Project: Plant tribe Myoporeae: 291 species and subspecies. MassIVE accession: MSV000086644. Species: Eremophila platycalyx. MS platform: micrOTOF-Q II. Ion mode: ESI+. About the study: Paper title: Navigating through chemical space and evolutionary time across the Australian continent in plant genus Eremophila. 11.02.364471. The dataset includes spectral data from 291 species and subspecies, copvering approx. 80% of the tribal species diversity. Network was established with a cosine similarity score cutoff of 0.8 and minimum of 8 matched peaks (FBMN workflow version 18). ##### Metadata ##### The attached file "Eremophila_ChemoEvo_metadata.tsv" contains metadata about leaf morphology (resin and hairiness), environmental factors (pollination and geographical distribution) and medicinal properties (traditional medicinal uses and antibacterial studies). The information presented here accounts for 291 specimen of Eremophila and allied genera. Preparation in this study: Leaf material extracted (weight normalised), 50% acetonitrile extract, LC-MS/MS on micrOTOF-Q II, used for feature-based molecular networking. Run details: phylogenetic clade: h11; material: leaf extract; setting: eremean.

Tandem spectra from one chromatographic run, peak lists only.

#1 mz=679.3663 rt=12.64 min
Ion m/z	RA
663.3947	5
662.3827	12
661.3740	34
643.3640	5
625.3361	4
349.1974	7
332.1913	12
331.2854	4
331.1891	37
315.1665	5
314.1805	24
313.1791	100
296.1637	7
295.1688	7
285.1904	6
258.1180	7
257.1153	25
239.0986	7

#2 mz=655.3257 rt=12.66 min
Ion m/z	RA
638.3238	10
637.3376	28
620.3386	11
619.3223	19
349.2115	8
332.1961	25
331.1900	100
314.1811	17
313.1767	54
307.1580	9
303.1941	13
290.1372	8
289.1440	69
285.1800	32
271.1365	26
243.1393	28
239.1812	15
215.1431	21

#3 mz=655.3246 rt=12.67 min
Ion m/z	RA
638.3287	19
637.3301	39
619.3140	15
349.2063	12
332.1932	39
331.1899	100
314.1853	12
313.1787	31
303.1952	23
290.1447	14
289.1421	61
285.1878	25
271.1329	33
257.1825	10
243.1373	29
239.1794	11
215.1407	17
197.1328	15

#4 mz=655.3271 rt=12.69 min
Ion m/z	RA
638.3323	15
637.3370	33
620.3243	12
619.3254	19
349.1955	10
332.1917	27
331.1893	100
313.1768	48
307.1487	12
304.2009	9
290.1503	13
289.1414	61
285.1824	14
271.1349	42
243.1423	28
239.1760	20
215.1420	15
197.1316	13

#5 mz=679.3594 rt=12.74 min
Ion m/z	RA
663.3613	4
662.3820	17
661.3654	40
644.3563	3
643.3491	6
625.3331	3
349.2004	5
333.1927	4
332.1918	9
331.1891	40
315.1820	5
314.1792	21
313.1790	100
295.1672	12
258.1218	8
257.1157	26
203.0784	3
109.0982	3

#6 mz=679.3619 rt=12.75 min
Ion m/z	RA
663.3716	7
662.3786	18
661.3682	34
643.3648	8
625.3510	3
349.1961	4
332.1900	11
331.1893	40
315.1846	3
314.1789	19
313.1785	100
295.1686	10
285.1806	3
258.1194	4
257.1170	21
239.1040	8

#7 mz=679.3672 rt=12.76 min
Ion m/z	RA
679.3716	4
662.3701	20
661.3661	30
643.3706	5
349.1999	5
332.1959	7
331.1889	46
315.2077	5
314.1856	14
313.1787	100
295.1719	6
258.1245	4
257.1164	15
239.1069	5
203.0732	4
109.1017	5

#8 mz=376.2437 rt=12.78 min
Ion m/z	RA
358.2542	33
302.1824	100
293.1971	55
292.2044	50
209.1278	31

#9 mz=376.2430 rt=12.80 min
Ion m/z	RA
359.2517	7
358.2295	11
346.0739	8
313.1840	9
303.1881	14
302.1852	100
293.1869	50
292.1956	50
275.1781	12
274.1980	6
218.1250	7
210.1195	13
209.1302	19
208.1470	9
126.0556	6

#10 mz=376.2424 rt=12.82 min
Ion m/z	RA
359.2382	5
358.3477	4
358.2445	16
303.1905	21
302.1841	100
294.1866	15
293.1873	78
292.3409	5
292.2026	75
275.1826	12
219.1109	4
218.1349	11
210.1216	8
209.1272	49
177.2100	4
105.0671	4
58.0757	4

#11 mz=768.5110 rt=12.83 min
Ion m/z	RA
395.2990	3
394.2823	22
393.2871	47
378.2637	4
377.2614	21
376.2584	100

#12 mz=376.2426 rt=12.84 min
Ion m/z	RA
359.2399	6
358.2442	23
303.1875	17
302.1841	100
294.1942	17
293.1864	73
292.2002	70
276.1711	6
275.1758	8
219.1101	10
218.1322	12
210.1276	11
209.1280	49
208.1384	6

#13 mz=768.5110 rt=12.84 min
Ion m/z	RA
394.2795	16
393.2848	55
377.2534	24
376.2596	100

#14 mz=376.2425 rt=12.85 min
Ion m/z	RA
358.2461	18
304.1914	4
303.1846	14
302.1855	100
294.1862	14
293.1875	61
292.1987	76
275.1733	15
219.1108	9
218.1293	9
210.1258	8
209.1284	34
125.0704	4

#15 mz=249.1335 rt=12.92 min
Ion m/z	RA
148.0843	4
147.0813	23
129.0726	4
121.1012	5
119.0850	10
96.0159	7
95.0120	100
93.0710	4
91.0551	4
84.0505	3
83.0489	36
81.0715	4
79.0532	3

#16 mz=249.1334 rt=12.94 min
Ion m/z	RA
148.0829	3
147.0800	24
121.1033	5
119.0856	8
96.0152	5
95.0129	100
93.0692	4
91.0544	3
83.0490	32
81.0693	4
79.0538	5

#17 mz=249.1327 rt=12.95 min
Ion m/z	RA
147.0800	20
129.0693	6
121.0988	6
119.0861	6
96.0168	4
95.0125	100
93.0699	4
91.0528	4
83.0483	30
81.0693	4
79.0535	4

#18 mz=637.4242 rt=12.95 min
Ion m/z	RA
319.2263	15
302.2175	27
301.2152	100
283.2052	33
256.2150	14
255.2098	64
245.1520	23
219.1361	16
199.1480	28
191.1068	13
189.0919	32
173.1311	22
159.1173	14
145.0997	12
143.0854	48
137.1325	17
109.1018	12
95.0834	11

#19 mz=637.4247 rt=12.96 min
Ion m/z	RA
319.2244	10
302.2193	22
301.2147	100
283.2027	25
256.2126	13
255.2089	67
245.1518	21
219.1424	10
199.1481	20
189.0895	31
175.0748	9
173.1321	16
159.1179	13
157.1002	13
145.1019	9
143.0844	49
137.1306	14
69.0705	9

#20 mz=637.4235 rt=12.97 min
Ion m/z	RA
302.2173	22
301.2155	100
283.2052	29
256.2136	14
255.2099	72
245.1536	21
203.1061	11
199.1468	21
189.0908	32
175.0749	10
173.1335	21
159.1171	13
157.1005	12
145.1027	13
143.0855	55
137.1307	16
131.0859	11
109.0994	14

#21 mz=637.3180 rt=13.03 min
Ion m/z	RA
331.1867	20
320.2312	10
319.2238	22
313.1759	10
302.2172	28
301.2151	100
283.2083	18
273.2199	23
255.2095	47
245.1525	19
219.1362	11
199.1476	20
189.0899	26
185.1268	10
173.1319	14
157.1010	9
145.0979	11
143.0847	33

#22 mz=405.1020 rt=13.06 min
Ion m/z	RA
391.1048	31
390.0941	100
389.1271	56
389.0833	32
375.1667	27
375.0672	81
372.0855	61
361.0765	44
345.0864	60
344.1705	29
344.0904	91
331.0678	30
171.1208	27
148.0661	29

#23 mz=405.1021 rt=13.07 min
Ion m/z	RA
391.1127	60
390.0940	100
376.0768	17
375.1257	27
375.0687	65
372.0886	85
359.0681	49
345.0874	41
344.1274	34
344.0823	54
331.1423	19
183.0720	21

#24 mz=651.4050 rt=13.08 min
Ion m/z	RA
333.2014	38
319.2262	31
316.2055	20
315.1940	100
302.2191	12
301.2124	51
298.1888	16
297.1854	50
288.2045	13
287.1985	84
273.2199	42
269.1866	12
255.2094	23
241.1949	18
241.1242	15
231.1376	20
189.0883	13
175.0799	16

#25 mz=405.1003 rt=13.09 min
Ion m/z	RA
391.1003	37
390.0917	100
389.0825	28
375.0738	34
372.1526	15
372.0804	59
361.0832	21
360.1026	14
359.0735	16
357.0585	13
344.0875	30
302.0645	14
252.0939	14

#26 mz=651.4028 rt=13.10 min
Ion m/z	RA
333.2058	45
319.2204	33
316.1991	23
315.1944	100
302.2133	15
301.2160	68
298.1855	18
297.1836	67
288.2030	21
287.1988	85
273.2203	36
269.1848	16
255.2117	27
241.1968	15
241.1250	12
231.1364	23
175.0750	21
109.1009	12

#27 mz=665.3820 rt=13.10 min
Ion m/z	RA
334.2078	13
333.2015	47
316.1959	16
315.1945	100
298.1857	12
297.1834	50
288.2025	16
287.1991	94
277.1449	8
269.1885	22
259.1303	7
241.1943	14
241.1212	8
231.1387	17
203.1061	7
189.0889	7
175.0770	9
109.1003	8

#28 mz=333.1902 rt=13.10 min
Ion m/z	RA
315.1958	52
297.1829	80
287.2003	43
241.1935	47
231.1363	46
185.1318	60
161.0588	61
159.1149	58
149.0584	60
145.1014	56
143.0844	40
135.0440	45
131.0849	63
129.0702	76
117.0696	92
109.1009	52
95.0869	49
69.0693	100

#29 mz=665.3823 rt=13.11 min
Ion m/z	RA
334.2115	9
333.2047	42
316.1996	19
315.1945	100
298.1865	13
297.1841	54
288.2009	16
287.1992	89
269.1891	19
259.1316	9
241.1933	17
241.1227	10
231.1366	19
217.1214	5
205.1221	9
175.0751	11
163.0748	5
149.0589	5

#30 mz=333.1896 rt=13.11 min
Ion m/z	RA
315.1979	43
297.1848	62
287.1971	35
241.1939	41
231.1375	48
185.1311	41
161.0596	50
159.1151	55
149.0589	57
145.1002	42
135.0453	42
131.0848	63
129.0701	51
117.0691	100
109.1010	39
95.0849	55
91.0547	45
69.0688	100

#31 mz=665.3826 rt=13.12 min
Ion m/z	RA
334.2085	9
333.2043	45
316.1984	18
315.1943	100
298.1871	11
297.1836	56
288.2030	15
287.2002	85
277.1434	5
269.1892	18
259.1314	10
247.1316	6
241.1945	14
241.1207	8
231.1368	17
205.1215	8
175.0749	10
109.1004	6

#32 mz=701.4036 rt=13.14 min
Ion m/z	RA
334.2076	15
333.2047	66
316.1965	21
315.1942	100
298.1890	10
297.1833	46
288.2033	13
287.1991	76
277.1398	5
269.1877	14
259.1336	6
241.1929	11
241.1224	8
231.1372	13
205.1202	6
203.1054	3
175.0751	8
109.1003	4

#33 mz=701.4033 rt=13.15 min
Ion m/z	RA
334.2084	12
333.2050	63
316.1978	17
315.1941	100
298.1869	9
297.1835	43
288.2030	14
287.1993	70
277.1439	4
269.1897	13
259.1304	8
247.1325	4
241.1919	10
241.1231	8
231.1371	10
205.1215	4
175.0745	8
109.0997	5

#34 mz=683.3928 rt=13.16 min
Ion m/z	RA
334.2067	12
333.2037	55
316.1982	19
315.1940	100
298.1869	9
297.1843	51
288.2036	15
287.1997	78
269.1895	14
259.1321	6
247.1319	6
241.1960	12
241.1205	8
231.1360	15
217.1220	6
205.1201	8
175.0767	11
109.1003	5

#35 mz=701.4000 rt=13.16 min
Ion m/z	RA
334.2079	13
333.2046	66
316.1973	23
315.1946	100
298.1907	9
297.1835	49
288.2036	13
287.1997	73
277.1414	6
269.1895	14
263.1255	4
259.1343	6
247.1335	3
241.1942	10
241.1241	7
231.1366	10
205.1213	4
175.0738	9

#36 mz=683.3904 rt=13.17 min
Ion m/z	RA
334.2110	10
333.2043	57
316.1952	19
315.1945	100
298.1880	9
297.1837	46
288.2042	13
287.1997	77
277.1412	6
269.1883	15
259.1324	6
241.1937	13
241.1221	8
231.1355	18
205.1193	5
205.0875	5
175.0736	9
109.1011	5

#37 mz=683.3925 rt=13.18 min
Ion m/z	RA
334.2100	11
333.2053	58
316.1979	21
315.1954	100
298.1901	10
297.1831	51
288.2051	17
287.2000	82
277.1443	5
269.1895	15
259.1335	5
241.1934	12
241.1225	11
231.1387	15
217.1231	5
205.1221	6
175.0738	9
163.0752	4

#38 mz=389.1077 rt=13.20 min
Ion m/z	RA
374.1002	100
373.1396	33
373.0859	27
359.0791	57
356.0882	99
328.0957	52
270.0873	27

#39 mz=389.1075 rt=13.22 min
Ion m/z	RA
375.1031	22
374.0994	87
373.0864	37
360.0794	12
359.0757	55
357.0760	21
356.0817	100
343.0836	14
341.0806	9
332.0795	13
331.1419	10
331.0831	23
329.1025	13
328.0864	32
325.0697	16
314.0817	9
313.0619	13
298.0843	8

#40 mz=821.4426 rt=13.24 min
Ion m/z	RA
411.2383	9
394.2265	28
393.2235	49
377.2217	8
376.2150	27
375.2138	100
358.2037	7
357.2026	24
334.2081	12
333.2015	38
315.1977	24
309.1697	23
305.1987	9
298.1796	14
297.1715	57
255.1543	10
175.1421	15
113.0957	19

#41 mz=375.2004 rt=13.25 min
Ion m/z	RA
316.2004	8
315.1937	32
298.1897	8
297.1783	14
287.2003	9
269.1964	9
209.1288	8
202.1279	9
201.1267	42
191.1450	16
189.0928	8
175.1461	14
159.1158	8
133.1030	9
113.0950	10
95.0490	100
83.0492	43
67.0532	20

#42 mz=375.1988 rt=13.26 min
Ion m/z	RA
315.1949	55
302.1762	17
297.1842	18
287.2008	21
241.1950	14
202.1314	13
201.1265	55
191.1423	31
175.1488	15
159.1158	12
131.0859	13
113.0938	11
109.0971	16
97.1020	11
95.0789	11
95.0484	100
83.0475	65
67.0534	38

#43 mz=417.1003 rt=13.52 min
Ion m/z	RA
403.1055	46
402.0935	62
388.1367	46
388.0876	46
385.0632	56
384.0675	100
379.8741	32
357.1015	53
356.0838	38
330.1131	36
329.1078	99
328.0882	36
301.1114	42
261.0745	70
119.0859	33

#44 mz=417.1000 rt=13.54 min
Ion m/z	RA
403.0956	43
402.0979	45
389.1277	25
387.0746	33
385.0955	24
384.0744	84
374.0964	25
373.0934	20
369.0966	21
357.0919	52
356.0865	25
330.1114	24
329.0973	76
326.0957	26
301.1010	20
261.1651	27
261.0753	100
199.1440	24

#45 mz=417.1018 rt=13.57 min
Ion m/z	RA
403.1043	19
402.0955	100
389.1295	26
387.1207	21
387.0669	61
385.1223	20
385.0862	17
384.0841	88
374.1159	20
369.0559	17
361.1257	14
357.0934	53
356.0877	30
330.1002	18
329.0996	57
301.1114	26
261.0727	75
247.0576	20

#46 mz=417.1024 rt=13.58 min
Ion m/z	RA
403.0971	27
402.0917	100
389.1142	17
387.0695	52
385.0849	24
384.0839	72
374.0975	25
373.0949	16
369.0606	14
358.1023	15
357.0940	21
356.0899	35
341.0605	12
330.1095	20
329.0971	43
301.1051	24
261.0744	76
247.0624	30

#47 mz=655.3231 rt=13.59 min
Ion m/z	RA
350.2980	4
350.2037	4
349.1998	19
333.1841	6
332.1896	18
331.1886	100
329.1612	3
314.2029	4
313.1814	24
305.1422	4
303.1965	4
289.2100	4
289.1355	13
285.1868	5
257.1193	4
243.1397	5
225.1818	3
219.1565	3

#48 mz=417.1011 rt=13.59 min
Ion m/z	RA
403.1007	14
402.0930	80
401.0801	15
389.1241	19
387.0720	35
384.0787	79
374.0919	21
373.0889	16
361.1236	14
359.0883	12
357.0969	39
356.0871	32
330.1152	22
329.1027	36
301.1057	30
262.0769	14
261.0728	100
247.0583	19

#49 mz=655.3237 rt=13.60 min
Ion m/z	RA
350.1956	6
349.2086	9
333.2081	3
332.1935	21
331.1891	100
314.1834	6
313.1778	17
290.1445	3
289.2129	4
289.1416	15

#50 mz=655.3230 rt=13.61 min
Ion m/z	RA
350.1990	5
349.1974	15
332.1913	22
331.1883	100
314.1816	5
313.1828	16
289.1432	12

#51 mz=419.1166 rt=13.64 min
Ion m/z	RA
417.1126	100
404.1122	28
403.1109	14
402.0884	20
390.1037	10
389.0762	20
387.0829	11
386.0869	19
385.0918	9
384.0678	12
374.1049	9
373.0765	9
362.0802	11
361.0720	11
358.1104	18
357.0891	12
329.0980	7
261.0713	9

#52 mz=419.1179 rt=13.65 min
Ion m/z	RA
417.1148	87
405.1129	19
404.1057	78
403.1055	35
402.1075	16
390.0799	31
389.0888	100
387.0853	18
386.0968	89
373.0902	23
371.1643	20
371.0634	27
361.0956	44
358.1020	25
357.1108	16
355.0843	20
343.0805	19
341.0849	14

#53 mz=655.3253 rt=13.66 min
Ion m/z	RA
349.1985	12
332.1915	19
331.1880	100
314.1840	3
313.1792	16
289.1400	9

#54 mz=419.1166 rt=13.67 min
Ion m/z	RA
417.1071	8
405.1176	20
404.1064	70
403.1024	25
390.0836	21
389.1895	7
389.0844	100
387.0995	20
386.0984	65
374.1001	9
373.0820	14
371.0742	24
362.1023	9
361.0861	38
359.1037	6
358.1082	26
355.0819	11
343.0833	13

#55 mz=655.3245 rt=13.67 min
Ion m/z	RA
349.2012	14
332.1927	22
331.1884	100
314.1825	4
313.1778	17
289.1433	10

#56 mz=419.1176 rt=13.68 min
Ion m/z	RA
405.1102	17
404.1078	78
403.1046	28
390.0889	18
389.0857	100
387.1058	16
386.0970	68
385.0901	5
374.0909	7
373.0876	20
372.0752	7
371.0712	22
362.0943	8
361.0900	33
359.1033	6
358.1030	25
355.0786	10
343.0783	13

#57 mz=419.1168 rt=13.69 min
Ion m/z	RA
405.1083	18
404.1086	80
403.1006	27
390.0867	20
389.0856	100
387.1010	16
386.0971	72
375.1028	7
374.0928	8
373.0919	24
372.0747	6
371.0744	26
362.0923	11
361.0913	34
359.0998	6
358.1029	22
355.0797	9
343.0790	10

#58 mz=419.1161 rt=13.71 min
Ion m/z	RA
405.1100	20
404.1089	87
403.1008	26
390.0886	21
389.0851	100
387.1020	18
386.0986	74
375.1026	7
374.0964	8
373.0924	28
372.0818	6
371.0742	24
362.0944	8
361.0899	38
359.1074	6
358.1028	23
355.0800	10
343.0797	11

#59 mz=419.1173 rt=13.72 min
Ion m/z	RA
405.1132	15
404.1085	81
403.1016	26
390.0889	16
389.0852	100
387.1021	15
386.0984	68
375.1033	5
374.0961	6
373.0927	22
372.0807	5
371.0759	22
362.0926	6
361.0924	34
359.1066	4
358.1040	21
355.0806	7
343.0785	10

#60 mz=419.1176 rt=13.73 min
Ion m/z	RA
405.1109	16
404.1083	82
403.1015	25
390.0891	18
389.0853	100
387.1034	16
386.0976	71
375.1050	5
374.0927	6
373.0916	24
371.0759	21
362.0952	7
361.0903	36
359.1036	5
358.1029	23
357.0668	4
355.0795	9
343.0801	12

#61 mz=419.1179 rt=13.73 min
Ion m/z	RA
405.1139	16
404.1087	85
403.1005	26
390.0885	19
389.0854	100
387.1019	14
386.0974	75
375.1030	5
374.0910	6
373.0909	22
372.0783	5
371.0753	23
362.0934	6
361.0907	34
359.1046	5
358.1023	23
355.0808	10
343.0789	12

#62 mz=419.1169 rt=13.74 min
Ion m/z	RA
405.1100	17
404.1083	89
403.1010	26
390.0893	18
389.0854	100
387.1017	17
386.0984	77
375.1060	5
374.0935	6
373.0901	26
372.0783	5
371.0755	25
362.0925	7
361.0907	39
359.1047	5
358.1039	25
355.0802	10
343.0791	10

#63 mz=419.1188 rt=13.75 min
Ion m/z	RA
405.1124	17
404.1081	87
403.1012	25
390.0874	18
389.0854	100
387.1028	17
386.0981	72
375.1045	5
374.0906	7
373.0910	24
372.0766	5
371.0742	23
362.0934	6
361.0900	39
359.1038	5
358.1022	25
355.0804	10
343.0805	11

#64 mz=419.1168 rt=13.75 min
Ion m/z	RA
405.1121	15
404.1083	82
403.1013	25
390.0878	18
389.0856	100
387.1035	15
386.0977	71
375.1062	5
374.0926	7
373.0909	24
372.0800	4
371.0737	24
362.0940	6
361.0909	38
359.1060	4
358.1018	25
355.0806	9
343.0795	10

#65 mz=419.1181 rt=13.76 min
Ion m/z	RA
405.1119	15
404.1086	78
403.1006	25
390.0884	18
389.0851	100
387.1010	14
386.0979	69
375.1037	5
374.0923	7
373.0906	22
372.0783	5
371.0740	23
362.0956	6
361.0901	37
359.1063	5
358.1030	23
355.0788	9
343.0796	10

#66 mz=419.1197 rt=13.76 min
Ion m/z	RA
405.1109	17
404.1082	86
403.0996	26
390.0882	18
389.0861	100
387.1026	15
386.0980	71
375.1039	5
374.0939	7
373.0907	26
372.0777	5
371.0742	25
362.0905	6
361.0907	39
359.1028	6
358.1032	23
355.0815	10
343.0804	11

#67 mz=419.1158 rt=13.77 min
Ion m/z	RA
405.1119	14
404.1085	82
403.1010	25
390.0891	17
389.0852	100
387.1026	14
386.0981	74
375.1075	5
374.0935	6
373.0905	22
372.0795	6
371.0742	26
362.0941	5
361.0902	39
359.1069	5
358.1037	21
355.0795	9
343.0786	10

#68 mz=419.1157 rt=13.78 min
Ion m/z	RA
405.1119	16
404.1080	88
403.1005	27
390.0886	17
389.0850	100
387.1010	15
386.0976	74
375.1027	5
374.0916	7
373.0903	22
372.0780	5
371.0747	23
362.0928	6
361.0896	37
359.1046	6
358.1029	23
355.0803	8
343.0798	10

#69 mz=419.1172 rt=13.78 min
Ion m/z	RA
405.1107	15
404.1077	82
403.1007	25
390.0896	18
389.0851	100
387.0995	14
386.0988	71
375.1039	5
374.0927	6
373.0900	23
372.0778	5
371.0742	22
362.0939	6
361.0910	35
359.1051	6
358.1037	22
355.0793	9
343.0785	10

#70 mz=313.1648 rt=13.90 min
Ion m/z	RA
271.1331	15
258.1145	19
257.1165	100
243.1399	15
211.1473	16
211.1069	24
197.1352	12
183.1140	19
171.1215	12
170.0736	28
169.0982	24
169.0607	14
156.0917	20
155.0888	25
155.0532	35
143.0833	18
129.0684	13
69.0732	19

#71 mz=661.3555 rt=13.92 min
Ion m/z	RA
643.3510	4
626.4404	6
331.1836	5
329.1740	4
314.1753	10
313.1798	100
298.1818	4
285.1689	5
258.1193	6
257.1151	53
253.1746	4
251.1721	5

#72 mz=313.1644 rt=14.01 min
Ion m/z	RA
257.1187	34
253.1511	100
240.1655	53
225.1572	37
217.1203	34
212.1591	51
186.0544	34
185.1286	32
183.1144	68
173.1082	37
170.0857	34
169.0997	80
146.1148	40
143.0835	55
133.1019	32
107.0800	40
105.0701	35
91.0537	51

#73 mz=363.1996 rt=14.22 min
Ion m/z	RA
345.2079	23
328.1953	23
327.1932	100
295.1679	19
271.1736	20
261.1836	35
239.1019	17
215.1058	25
215.0740	20
201.0887	28
199.0744	17
189.0921	14
187.0753	36
173.0559	24
161.0596	28
149.0590	21
129.0692	30
69.0684	23

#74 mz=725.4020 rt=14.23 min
Ion m/z	RA
364.2161	6
363.2194	28
346.1998	5
345.2052	24
328.2021	11
327.1930	100
314.1778	12
313.1738	15
295.1733	12
271.1689	23
262.1861	6
261.1831	24
229.0857	6
221.0791	8
215.0985	8
215.0694	11
111.1196	7
103.0380	5
